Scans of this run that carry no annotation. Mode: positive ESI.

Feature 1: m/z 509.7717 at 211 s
86.096 21
136.072 12
157.097 11
159.078 7
167.089 6
175.111 8
177.096 7
180.102 16
182.077 6
183.112 7
185.093 11
187.107 100
187.145 11
188.108 26
200.139 14
201.124 7
203.105 12
209.132 11
212.102 7
213.154 9
215.137 22
227.101 6
229.124 14
229.153 8
231.166 7
251.101 8
272.121 7
279.128 6
297.159 7
326.186 9
345.205 6
458.269 7
472.174 6
491.159 6
507.262 9
508.224 9

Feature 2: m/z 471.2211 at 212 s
101.072 4
120.082 4
123.046 4
131.124 3
138.088 4
157.108 4
169.057 13
180.102 17
181.059 8
181.100 4
183.109 5
184.112 3
185.161 6
187.106 8
197.130 5
213.112 3
215.138 9
220.134 3
227.175 3
229.150 19
231.166 4
243.130 17
247.102 4
260.158 3
297.106 3
299.101 11
302.152 4
303.169 8
315.132 3
317.111 100
318.111 11
335.120 13
339.157 5
346.136 4
347.146 4
355.231 4

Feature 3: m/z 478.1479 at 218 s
120.080 6
136.074 4
180.100 5
187.144 4
266.081 8
294.073 61
295.078 14
312.083 28
313.088 4
432.145 5
442.127 7
460.136 100
461.140 25
462.139 4
478.144 20

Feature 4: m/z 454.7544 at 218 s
84.044 8
120.083 24
124.074 11
136.078 18
138.090 42
143.084 14
168.062 14
173.072 8
178.090 8
180.067 11
180.103 25
182.081 13
188.067 16
189.086 11
205.099 10
207.115 11
210.081 8
211.076 9
214.095 9
226.120 12
229.156 30
254.147 12
281.102 8
291.100 8
299.099 11
303.094 14
303.174 8
304.078 33
309.140 8
317.113 100
321.104 42
362.172 13
394.208 8
408.165 12
420.161 11
449.189 13

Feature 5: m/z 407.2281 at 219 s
120.081 4
127.034 9
136.077 10
138.028 4
141.065 3
154.046 8
171.041 8
174.051 100
175.055 8
180.104 3
193.068 79
194.071 6
197.131 4
219.107 4
231.110 4
235.077 31
391.096 3

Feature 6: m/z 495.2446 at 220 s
86.095 12
116.073 16
132.100 9
133.088 13
140.072 9
156.077 9
171.080 9
180.103 8
184.076 9
186.116 8
187.108 14
189.083 37
197.122 11
199.176 15
201.084 10
201.118 22
211.101 11
211.143 11
216.112 8
217.079 100
225.128 8
227.169 11
229.151 24
230.152 15
243.131 13
253.116 10
261.150 8
279.168 41
282.135 8
286.138 9
302.093 10
330.158 8
350.134 8
355.159 8
442.156 9
493.226 9

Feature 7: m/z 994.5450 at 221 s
84.079 6
101.059 8
126.057 6
173.080 6
181.109 8
191.079 6
195.116 6
204.082 6
217.108 8
230.108 8
231.122 8
235.118 6
263.137 6
271.089 6
293.133 6
303.182 6
304.173 8
377.125 6
377.233 6
407.160 6
421.278 10
428.209 7
472.206 7
477.208 6
600.325 6
604.322 7
671.334 10
735.396 6
768.375 100
769.373 43
770.390 15
855.038 6
881.450 8
948.430 7
969.166 9
994.542 52

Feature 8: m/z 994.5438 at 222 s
152.055 4
155.069 4
185.164 4
195.117 5
229.150 5
243.133 5
288.136 5
301.119 4
303.172 15
351.228 6
380.234 7
411.257 5
412.182 6
472.263 5
497.196 4
508.253 5
522.304 4
550.790 5
613.232 4
637.282 5
643.274 6
653.307 5
671.310 5
693.227 5
712.288 5
768.382 100
769.393 54
770.375 21
815.371 6
828.258 4
923.391 4
939.711 6
980.329 4
991.394 6
991.479 5
994.550 59

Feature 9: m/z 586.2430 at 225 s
124.077 5
180.100 100
181.103 14
215.137 5
229.151 7
303.168 35
304.171 8

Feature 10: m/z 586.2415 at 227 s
124.077 5
133.084 3
180.101 100
181.105 12
182.081 3
187.107 4
199.182 3
229.154 13
303.171 33
304.172 6

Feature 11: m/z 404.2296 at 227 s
86.096 7
89.058 7
111.037 5
120.080 9
123.040 5
126.087 10
133.082 13
135.104 5
143.118 7
146.025 5
146.067 6
148.076 8
151.121 6
154.054 7
159.092 7
160.100 7
166.082 9
170.067 6
173.129 29
174.051 99
177.108 6
180.103 23
181.100 8
188.069 22
193.070 58
214.154 7
235.079 100
235.143 7
240.066 7
248.094 7
278.155 6
279.127 5
280.141 7
318.173 8
385.136 5
391.106 10

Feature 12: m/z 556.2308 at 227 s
124.074 8
125.081 3
180.100 100
181.103 11
195.110 11
303.167 23
304.166 4
554.335 5

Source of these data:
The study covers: Homo sapiens, Bacteria
Acquired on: Orbitrap Fusion
Preparation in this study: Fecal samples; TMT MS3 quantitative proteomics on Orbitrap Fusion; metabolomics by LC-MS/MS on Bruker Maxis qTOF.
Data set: UC Severity Multiomics MSV000082094
